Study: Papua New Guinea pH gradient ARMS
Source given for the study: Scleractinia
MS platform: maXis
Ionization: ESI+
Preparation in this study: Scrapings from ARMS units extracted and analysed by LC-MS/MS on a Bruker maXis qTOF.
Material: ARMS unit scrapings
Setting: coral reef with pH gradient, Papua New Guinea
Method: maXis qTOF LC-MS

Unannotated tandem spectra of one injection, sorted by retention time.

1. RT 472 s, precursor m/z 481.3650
121.1029|10
136.9231|6
141.0523|10
148.9308|8
161.1323|7
168.1053|9
175.0285|7
198.9258|6
199.1504|7
202.0650|8
215.0543|7
217.0552|7
253.9510|5
272.1007|9
287.1853|7
299.2623|7
309.1373|6
324.0693|6
339.1263|12
339.2216|7
343.1954|15
345.2078|5
347.1851|8
349.2085|39
350.2169|18
352.1795|9
352.3251|6
355.2262|8
361.2098|6
367.2238|5
369.1025|6
394.3223|5
403.3723|6
457.3128|7
479.2461|5
481.3643|100

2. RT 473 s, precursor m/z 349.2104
98.0055|22
106.0722|22
112.0234|24
114.0175|16
119.0722|17
121.0590|18
121.1028|22
123.0907|35
130.0691|19
131.0651|23
132.0146|22
134.0644|25
147.1148|17
151.1099|18
152.0483|17
153.0576|100
154.0644|40
162.0404|21
164.0513|16
165.0844|19
167.0669|22
177.0563|23
178.0629|19
185.1250|16
186.1364|17
206.1105|18
225.0855|15
232.0932|16
239.0882|17
244.2082|19
259.0954|16
261.0789|16
288.1750|53
319.1900|28
321.2088|35
339.2231|16

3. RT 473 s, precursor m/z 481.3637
93.0691|5
111.0892|8
121.1028|6
153.0635|4
175.0284|6
180.0213|5
184.0732|4
195.0987|4
211.0599|5
341.2770|5
343.2105|7
344.1988|7
345.2112|4
345.2371|5
347.1923|7
349.2079|19
350.3068|5
355.3159|6
359.2545|5
360.2095|6
366.1488|5
387.7380|3
393.0110|4
403.0123|7
422.2132|4
439.3253|3
440.3062|4
440.3395|5
441.1501|3
455.3153|4
463.3682|4
464.3548|4
478.8101|4
479.3467|4
479.4025|6
481.3639|100

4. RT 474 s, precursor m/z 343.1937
107.0819|20
111.9782|30
112.9871|13
118.0778|14
119.0160|13
119.0869|20
121.1014|15
123.0068|13
131.0798|12
133.0639|12
135.1126|13
139.0057|12
149.1008|14
149.1421|14
162.0303|12
175.1443|14
181.1032|14
185.0799|15
186.2260|13
189.1324|13
193.0468|13
201.0536|12
205.0523|15
223.1044|21
228.0963|12
229.0809|12
232.1174|12
233.0794|16
247.1355|15
251.1298|12
263.0939|13
264.1024|15
281.1079|13
315.1848|14
337.2046|13
343.1960|100

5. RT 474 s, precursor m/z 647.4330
119.0833|4
119.9994|3
135.1126|4
172.0032|4
173.1352|4
191.0641|4
197.1304|4
209.0783|3
267.1204|4
327.2156|10
343.1940|100
343.7437|3
344.1982|31
345.2003|5
345.2283|4
345.2565|4
347.1861|4
349.2054|7
359.2206|3
359.3601|4
361.2038|33
362.2081|15
365.1936|4
379.3002|4
387.1779|5
417.2146|3
493.2711|4
515.2441|7
521.2532|6
545.2664|3
567.2472|3
590.2512|3
623.2844|3
626.1894|3
644.4366|4
647.4385|8

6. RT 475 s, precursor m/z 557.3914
126.9446|11
129.0701|15
179.1066|12
220.0867|11
240.2281|10
249.1845|10
251.0635|12
260.1536|10
287.1986|10
291.1354|27
302.1368|12
316.2209|12
339.2286|14
361.2035|10
369.2016|11
370.1583|11
371.2887|14
379.2606|13
414.3050|11
423.1707|12
470.3213|12
490.2744|16
497.3548|10
498.3272|10
500.2572|10
500.3730|11
501.2236|11
517.3738|11
525.3665|16
526.3572|14
527.3870|17
532.2896|13
555.2717|10
555.3232|12
555.5155|10
557.3939|100

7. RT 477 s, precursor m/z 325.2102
95.0863|12
111.0411|9
111.0788|10
116.1097|4
117.0702|10
120.0890|10
121.0636|9
121.1030|14
125.0605|9
142.0859|100
143.0923|11
153.0933|15
154.0526|7
159.0350|8
164.0533|9
166.1322|13
175.1524|12
184.1383|9
185.1280|10
195.1380|12
221.8639|14
223.0958|9
233.1863|8
240.2316|12
241.0497|12
251.1996|10
261.1597|13
281.0735|10
281.1769|9
282.2826|5
288.2658|7
306.2784|7
317.2096|6
322.1950|8

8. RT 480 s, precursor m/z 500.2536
124.9299|17
132.0571|33
146.0738|56
158.9589|35
170.9605|17
182.0883|22
184.9604|26
184.9867|24
185.9564|24
186.9594|68
211.9800|18
213.9834|24
215.1443|19
215.9863|27
226.9473|52
226.9852|19
254.2850|34
255.1157|22
255.2948|23
256.0129|20
268.2563|20
298.3053|21
301.1789|21
321.1160|16
341.2912|22
342.2931|19
345.0923|18
402.2769|19
438.2408|50
438.2866|20
439.2322|36
440.2322|100
441.2347|40
442.2334|18
443.2252|16
461.2280|17

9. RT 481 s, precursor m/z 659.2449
95.0551|19
140.0801|10
181.1150|10
191.0310|10
200.1147|11
217.2016|12
223.1697|16
226.9539|11
249.1530|10
255.1733|11
278.1943|12
299.1924|9
313.2198|13
314.2139|10
321.1842|9
334.1708|10
340.1895|10
367.1814|9
378.2156|11
385.2339|10
389.2756|9
414.8641|11
471.3490|12
513.3663|10
515.7499|12
521.4104|11
541.2177|12
583.2225|9
587.3005|11
599.2189|11
603.2508|12
604.4343|9
622.2463|12
628.2726|10
628.8964|12
659.2490|100

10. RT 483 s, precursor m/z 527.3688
86.8784|6
109.0285|5
158.9619|5
166.0677|5
168.1490|7
193.0553|6
207.1001|4
220.9365|5
223.1250|5
233.1129|5
258.1862|6
263.0698|5
270.2846|4
301.1999|3
325.2047|5
325.2378|5
326.2220|5
328.3787|7
348.0869|4
361.2298|6
391.1599|5
396.9066|5
405.1964|6
443.2297|5
456.3177|7
457.3270|5
458.3266|4
460.2843|7
470.3297|6
483.2926|4
495.2795|4
495.8244|5
524.3636|5
524.4320|5
525.3211|7
527.3716|100

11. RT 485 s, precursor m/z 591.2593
133.0616|16
135.0779|15
137.1279|10
152.0324|15
153.9338|13
160.1207|15
181.1016|11
200.9545|14
226.9494|15
256.1183|13
271.1917|16
304.2470|15
309.1019|17
321.2055|15
341.1078|15
341.1409|12
341.2291|14
349.2124|14
350.8879|15
360.1262|11
372.2018|15
375.2257|13
391.3870|11
431.3650|13
443.2047|13
459.2560|11
527.3027|13
527.4078|14
546.2480|14
568.2285|18
571.2584|13
573.2573|19
574.5079|12
589.2655|100
589.3536|11
591.2593|77

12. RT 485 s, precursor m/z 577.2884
109.1033|13
135.0039|14
136.0673|19
163.1544|15
176.1438|13
195.0013|13
200.9530|19
212.1541|15
212.9753|13
238.2088|18
248.1174|13
262.9246|16
264.1394|13
293.1523|18
307.1313|100
309.1439|17
312.1394|14
313.2054|13
321.2341|12
325.1159|15
325.2092|16
327.1393|14
343.1729|12
371.1006|13
378.9048|14
407.2462|14
464.8429|16
483.2052|14
500.3104|13
508.3058|14
515.3657|16
520.3701|14
532.3922|16
535.2753|12
557.3978|13
574.3553|12

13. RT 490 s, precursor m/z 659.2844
195.0040|2
210.1211|3
217.1048|4
256.1691|3
263.1310|3
307.2117|3
321.1732|2
332.2850|3
337.1896|3
345.2259|3
351.2243|10
368.2115|3
371.2270|2
375.2232|3
387.2119|2
408.8942|2
420.2522|3
428.3155|3
437.1959|2
437.8703|2
453.2364|2
456.1688|2
460.2841|3
488.1522|3
498.2335|3
505.2903|3
522.8698|2
557.2566|2
573.2203|2
617.3259|3
629.2303|2
641.3729|2
656.3543|2
657.4686|2
657.5327|2
659.2872|100

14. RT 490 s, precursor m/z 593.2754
129.9872|2
142.9350|1
183.1426|2
184.0811|2
222.1213|1
236.9234|1
245.1045|2
256.1404|2
262.9342|2
291.2191|1
325.1157|2
337.2810|2
338.1734|2
351.2308|2
370.3609|3
414.3978|2
433.3718|2
447.2105|2
459.2813|2
460.2292|2
468.3031|2
493.2464|2
531.2314|3
533.2542|10
534.2590|4
547.2762|2
549.2939|2
550.3346|1
558.2766|1
566.2784|2
572.3488|2
590.2390|3
590.4585|2
591.2612|9
591.4668|2
593.2758|100

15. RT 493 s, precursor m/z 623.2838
155.0073|7
158.9594|7
164.9188|9
191.1053|7
200.9511|14
203.1043|11
226.9482|7
277.1397|8
279.1012|8
307.2293|8
311.3067|9
327.2186|9
336.9195|15
337.6798|9
351.2283|10
373.2738|8
392.0764|8
467.2962|8
485.2329|9
501.3537|9
503.3043|21
504.3354|17
531.2411|28
532.2408|11
549.2482|7
559.2352|8
563.3737|9
564.3380|8
565.3385|8
590.3864|8
591.2633|34
592.2556|18
609.3443|9
621.2722|23
621.3992|16
623.2848|100

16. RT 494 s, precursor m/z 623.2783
164.0249|10
164.9310|10
173.1299|10
185.1304|13
200.9507|16
228.9506|10
262.9235|14
265.1884|12
278.2905|11
293.2061|10
317.2161|12
320.2504|9
342.2151|18
352.2292|10
382.1815|10
485.3075|11
501.3499|11
503.3150|17
505.2281|10
505.3176|10
517.7812|11
532.2775|17
541.2131|10
547.2240|10
549.2522|14
562.3188|12
563.3353|13
564.3500|11
565.3655|10
571.2213|11
591.2612|23
591.3926|10
592.2692|15
621.2191|11
621.2687|27
623.2810|100

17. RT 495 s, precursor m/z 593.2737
173.0880|13
205.1088|14
216.1060|14
248.9426|18
291.0936|17
310.1385|14
316.2032|14
319.2326|11
343.1398|12
350.8918|10
369.2475|12
373.2723|14
379.3195|13
381.2600|11
382.3216|11
389.0833|14
395.1760|10
401.2641|12
407.2302|22
434.8151|15
479.2935|18
480.3354|11
531.2312|10
531.2771|16
533.2614|30
534.2635|13
545.1928|15
545.4113|13
564.2264|13
565.2533|14
590.2468|15
590.4058|21
591.2571|15
591.3902|10
591.4507|11
593.2792|100

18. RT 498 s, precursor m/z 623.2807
119.0877|13
200.9518|14
205.0804|17
221.1024|13
265.1789|13
273.1520|14
306.9191|13
310.1562|13
325.1520|18
348.2168|13
349.2210|15
355.1922|14
357.2122|15
369.1813|15
379.2034|13
413.2890|14
435.2304|15
438.3540|13
458.3227|14
500.2039|14
503.3139|13
504.3103|20
531.2607|26
533.2654|13
543.2617|19
561.2581|77
562.4371|15
565.3747|17
580.4146|18
591.2774|16
593.2766|22
603.4613|14
620.3566|13
621.2733|100
621.3918|31
623.2742|94

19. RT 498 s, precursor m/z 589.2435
148.9259|2
213.1324|3
251.1204|2
273.1682|3
295.1913|3
301.2178|4
313.2000|6
331.2162|6
337.1719|2
415.1766|2
457.2415|3
470.3621|2
483.0220|3
484.2235|3
485.2367|3
504.2538|2
511.2133|7
512.2715|3
513.2291|3
515.2415|2
519.2545|2
527.2023|6
529.0900|2
529.2261|9
530.2382|4
543.2438|3
544.2408|3
545.2572|10
546.2573|4
546.3091|2
547.2625|3
587.2271|22
587.3599|2
587.4373|2
587.4581|2
589.2443|100

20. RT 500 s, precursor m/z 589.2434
151.1294|8
193.0830|11
228.1503|8
272.1201|7
278.9051|8
300.2095|14
301.2069|9
302.2146|8
307.3619|9
313.0825|9
321.1428|14
327.9318|11
331.2243|8
332.1257|9
361.2527|9
383.3068|8
391.3163|9
424.9370|9
451.2899|9
477.3218|8
479.3763|12
485.2373|9
513.2410|8
515.2213|8
527.2206|8
529.2103|9
543.2358|11
543.3482|8
544.2560|7
545.2676|8
546.2668|8
552.1013|12
587.0931|8
587.2283|60
587.3538|9
589.2451|100

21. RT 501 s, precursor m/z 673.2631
147.0809|13
163.1162|14
181.0721|20
194.9357|12
200.9463|25
226.9517|17
257.1161|12
258.1927|16
262.9375|15
263.9389|16
264.9227|14
265.9603|22
301.2068|12
336.9304|28
339.1111|13
339.2761|13
359.2209|12
360.2244|15
362.3314|12
363.1766|12
374.1971|12
377.2639|13
436.3559|12
505.2592|15
505.8902|20
557.2122|11
581.3110|11
599.2285|11
617.2273|12
641.2441|14
642.2444|17
643.2509|12
656.4668|13
670.4613|12
671.4011|23
673.2676|100

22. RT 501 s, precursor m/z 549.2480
142.9351|13
200.1625|22
200.9544|15
269.0342|22
302.2196|15
313.2127|13
353.2928|17
361.2298|13
385.1674|18
394.4087|17
419.4042|12
437.2918|13
460.8652|12
461.1840|29
474.3652|12
476.2155|56
477.2192|22
478.2177|14
485.2459|13
487.2470|16
487.3701|13
488.2316|11
489.2215|12
503.2436|26
504.2487|16
517.1970|14
518.3881|12
521.2526|69
522.2591|32
522.6379|20
523.2538|14
530.4120|15
535.2296|12
546.3852|19
547.3859|13
549.2482|100

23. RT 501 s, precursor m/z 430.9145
90.9844|18
91.0546|20
124.9990|16
129.9896|20
135.1125|10
145.0988|13
158.9647|31
179.1065|12
205.1857|15
226.9485|100
227.9639|10
242.0606|19
265.1333|5
283.1487|17
294.9397|12
297.1037|16
301.2033|10
303.2030|9
312.2835|14
312.3117|7
339.2467|20
339.2870|11
339.3237|15
369.3047|8
371.2961|12
381.1977|11
389.2598|13
392.2891|8
393.3225|5
412.3465|7
429.1687|9
429.2812|18
429.3213|26

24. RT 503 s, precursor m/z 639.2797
107.1273|9
158.9595|9
160.0856|8
164.9234|9
187.1125|10
198.9004|10
225.1722|9
295.1279|10
301.9294|9
309.1400|9
318.1137|8
320.2185|8
353.2296|8
353.3009|15
361.2263|9
370.1086|11
371.2207|14
409.2490|8
439.1878|9
511.3124|10
565.2501|59
566.2482|22
567.2427|8
568.2385|8
580.2726|14
580.3523|9
581.2393|12
581.2752|26
593.1996|10
607.2553|20
608.2527|16
619.2674|9
620.2408|9
636.3637|10
636.3984|11
639.2841|100

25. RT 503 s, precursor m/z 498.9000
158.9635|56
184.0058|16
193.0831|14
226.9483|100
254.0968|17
287.1515|14
288.9315|36
294.9348|25
295.1724|11
303.1860|14
312.2918|14
319.0657|15
324.1444|24
361.2566|13
362.9267|20
363.2263|17
363.7006|15
365.3116|12
373.2433|14
379.1763|14
393.2045|11
423.3305|15
423.7196|19
434.2345|13
436.2898|15
437.3338|14
440.2186|12
455.2348|12
455.2687|15
457.2880|15
457.3859|12
459.3502|12
481.2651|17
481.3576|13
497.1936|15
497.3200|27

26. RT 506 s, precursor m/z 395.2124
108.0872|8
141.9732|14
145.0989|14
157.0982|22
173.1326|5
177.1305|13
181.0294|15
189.1570|11
198.1013|20
198.1349|8
249.1154|17
297.1074|11
307.2365|14
310.3139|12
323.2528|18
324.2519|15
327.2240|100
328.1230|6
328.2301|16
328.2708|8
328.3754|8
329.2365|10
334.2219|5
345.2335|18
349.3242|16
377.2101|23
378.3125|5
393.2042|39

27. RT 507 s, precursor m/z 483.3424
112.9998|7
162.9919|8
195.0405|9
252.1560|6
282.3258|5
293.1756|4
325.2454|6
327.2153|6
327.2405|5
339.2288|3
341.2295|5
356.3335|4
445.2731|6
463.2786|4
465.3391|4
481.2827|6
481.3561|8
481.5316|4
483.3477|100

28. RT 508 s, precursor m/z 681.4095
153.1721|5
197.9811|5
200.9492|4
208.1243|4
226.0663|4
226.9469|5
253.9988|4
272.9090|5
311.2651|4
319.2581|5
327.2263|8
339.1815|5
345.2413|10
361.1814|4
363.1877|6
365.2588|5
380.2471|5
382.2927|4
389.2213|6
395.2597|4
404.9289|5
413.2189|7
414.2368|5
418.1629|4
427.2382|5
467.2907|5
511.3175|4
528.3282|5
536.3497|5
553.3608|5
589.3493|5
590.3306|11
604.3967|5
621.3871|5
664.4225|6
681.4144|100

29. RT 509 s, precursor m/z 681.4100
164.1116|7
200.9432|5
239.1681|5
253.1332|7
270.9755|7
271.9855|7
282.1617|6
295.2235|6
310.2331|5
314.1116|6
343.8775|6
345.2259|6
363.1881|7
368.2194|5
382.3099|7
387.2391|5
413.2159|6
414.2482|7
427.2333|5
433.2519|6
449.2857|5
465.2893|5
478.3310|5
509.2888|5
527.3105|6
528.3217|7
545.2625|6
548.3106|6
603.3884|8
604.3657|6
621.3768|6
646.4855|8
663.3922|6
664.4045|5
677.9747|6
681.4125|100

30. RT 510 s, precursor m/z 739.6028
129.9805|10
135.1241|19
200.9489|13
204.0613|9
226.9554|10
228.9536|14
239.1743|14
243.9500|18
258.1863|11
315.2236|21
319.2717|10
328.3031|13
330.9137|11
340.2152|12
365.2961|10
381.1861|13
381.2933|100
382.3061|29
382.7925|10
383.2128|14
391.1036|10
394.3060|14
398.9433|9
401.9301|14
402.9482|12
412.1769|12
418.9846|14
490.3756|13
506.3560|14
624.1292|10
662.1596|13
673.3914|14
692.1794|10
693.1589|10
735.4969|14
736.3304|10

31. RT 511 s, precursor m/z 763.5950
147.1220|17
158.9720|11
162.9385|13
164.9260|16
184.0705|12
189.1597|12
200.9517|16
208.1786|12
226.9504|19
243.9315|10
250.1468|10
336.2880|17
336.9379|12
351.2797|13
353.2931|30
362.9228|12
366.3088|17
402.2972|35
403.3080|10
425.1938|10
427.1389|11
429.2680|14
452.3391|14
460.3743|11
463.2012|14
479.1934|11
488.8874|10
531.8784|10
653.0604|13
736.5414|12
742.6030|15
756.3325|10
760.3277|13
760.6509|12
761.6409|14
763.6014|100

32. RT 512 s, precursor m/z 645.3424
109.1034|10
145.0990|11
158.9596|9
200.9550|9
226.9544|13
239.9599|9
260.1313|10
304.9213|10
324.1732|11
335.0995|9
341.1487|10
343.2287|11
358.1805|9
373.2323|12
383.3071|9
413.1274|13
423.3389|12
439.1964|10
473.3245|100
474.3291|23
475.3338|10
478.8540|10
487.3356|10
495.3156|10
503.3690|46
504.3778|14
507.3019|10
509.2043|11
561.4137|10
580.8177|12
585.3301|10
585.4601|11
602.3719|11
627.3550|13
643.4036|17
645.3505|65

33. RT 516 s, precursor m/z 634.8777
131.0856|12
158.9630|16
160.9680|11
181.1257|8
194.0521|9
215.1737|11
226.9501|100
232.1416|8
245.1950|16
263.1958|10
271.2442|10
277.1264|9
281.2164|9
294.9329|12
315.1447|15
327.2401|15
329.2016|13
339.2761|11
359.0658|9
359.2393|14
366.2820|10
369.2245|12
409.2165|9
438.8998|9
480.1783|9
489.2392|9
510.8937|14
513.3482|13
520.3611|9
552.2748|17
579.2545|9
589.3182|11
595.2853|13
595.3387|11
621.2686|8
632.4498|10

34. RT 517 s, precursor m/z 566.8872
107.9652|11
158.9657|13
173.1353|13
176.9743|13
211.1092|13
224.9305|12
226.9514|100
228.9538|9
247.1562|4
251.0006|9
267.1498|10
278.8854|9
281.1366|8
294.8614|11
302.2131|7
310.9244|5
315.1321|16
333.1895|13
367.8953|9
381.2992|14
431.1919|8
435.2140|8
482.3268|9
505.3717|9
511.3756|13
537.2899|7
565.1356|16
565.2759|28

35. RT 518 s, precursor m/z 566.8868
109.9740|19
119.0855|11
124.9413|12
135.0826|9
139.0387|13
145.0606|7
158.9628|30
176.9716|8
197.1361|10
226.9528|100
227.9491|9
243.9378|9
251.0794|5
255.0622|9
274.1760|9
294.9434|14
311.3315|10
315.2274|10
321.3271|15
331.2089|11
384.3129|12
395.8966|6
457.3179|10
484.1554|10
489.3541|8
502.3592|11
534.2587|12
546.3741|12
548.7445|7
549.3507|8
564.2510|10
564.4685|10
565.1874|11
565.2773|7
565.3542|12

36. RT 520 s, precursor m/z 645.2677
173.0774|4
185.0490|4
226.9475|6
229.1552|3
240.8976|3
250.1653|4
277.1891|3
289.1574|3
293.1467|4
353.1766|3
353.2490|4
372.1784|4
373.2321|8
374.2322|8
378.9160|3
465.2759|3
491.9806|4
493.8275|4
503.3505|3
535.3577|3
537.2301|7
570.2554|3
576.3740|3
577.2822|3
577.3826|4
585.2506|8
586.2439|3
587.1889|4
601.2682|7
613.2440|16
614.2460|6
627.2513|7
628.2520|4
642.3749|3
643.3856|11
645.2703|100

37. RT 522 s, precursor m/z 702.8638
90.9788|14
149.0960|13
158.9696|15
207.1176|17
217.1168|10
226.9505|100
227.9591|14
235.1351|11
245.0737|12
294.9424|21
304.1294|10
307.2262|11
312.3191|13
330.1197|15
336.9235|11
343.9000|13
359.2246|14
359.8774|12
362.9279|35
364.9315|11
386.2428|11
393.2599|10
406.8853|13
420.8978|12
430.9092|12
482.3268|11
498.8698|13
545.2909|13
561.2014|14
620.3965|11
632.3203|14
641.3956|10
652.7862|12
658.4118|10
678.2864|12
685.4892|11

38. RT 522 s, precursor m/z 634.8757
90.9788|11
142.9400|8
149.0960|9
151.1051|9
158.9660|36
169.0847|9
226.9508|100
237.1107|8
237.1475|11
239.2392|8
242.9473|9
244.8744|13
253.1746|9
263.1315|10
294.9441|9
300.9620|10
301.2017|10
317.1987|9
321.1488|11
329.1061|9
330.1197|10
337.1683|10
349.2053|9
350.2139|12
355.1849|10
359.2133|8
362.9254|18
365.2471|9
381.2021|9
448.2682|8
514.3232|11
519.3271|9
565.3485|9
591.1899|13
632.3003|20
633.3742|10

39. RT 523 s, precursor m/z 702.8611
158.9640|10
226.9502|100
228.9629|13
294.9332|11
302.2027|11
319.0658|15
327.1829|9
329.1008|10
335.1541|12
336.9271|12
347.1999|8
356.9085|11
362.9228|9
364.9124|11
364.9390|12
369.2516|10
379.1803|15
407.1823|8
430.9086|24
431.9319|10
434.9358|11
435.0520|11
498.9053|11
512.2896|11
514.3953|8
517.3198|15
635.2713|9
635.7780|11
636.4406|10
643.3779|10
657.2225|14
659.2805|63
660.2156|12
661.2961|10
677.2949|11
699.4666|8

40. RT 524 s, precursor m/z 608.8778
147.0762|9
158.9671|9
200.9501|100
202.9476|7
226.9463|11
255.2371|8
261.1144|7
266.9904|10
268.9502|10
273.1488|8
293.1453|9
294.9332|8
303.1826|8
307.1365|15
308.1192|9
310.9419|7
333.1823|8
336.9319|7
339.1885|8
340.1972|7
341.2148|9
341.2441|8
350.2697|7
354.1654|7
373.9012|9
386.2427|10
402.9846|8
533.2289|8
542.2789|6
542.3345|6
547.2444|9
549.2575|7
577.2737|9
580.2086|9
605.4346|7
606.4180|8
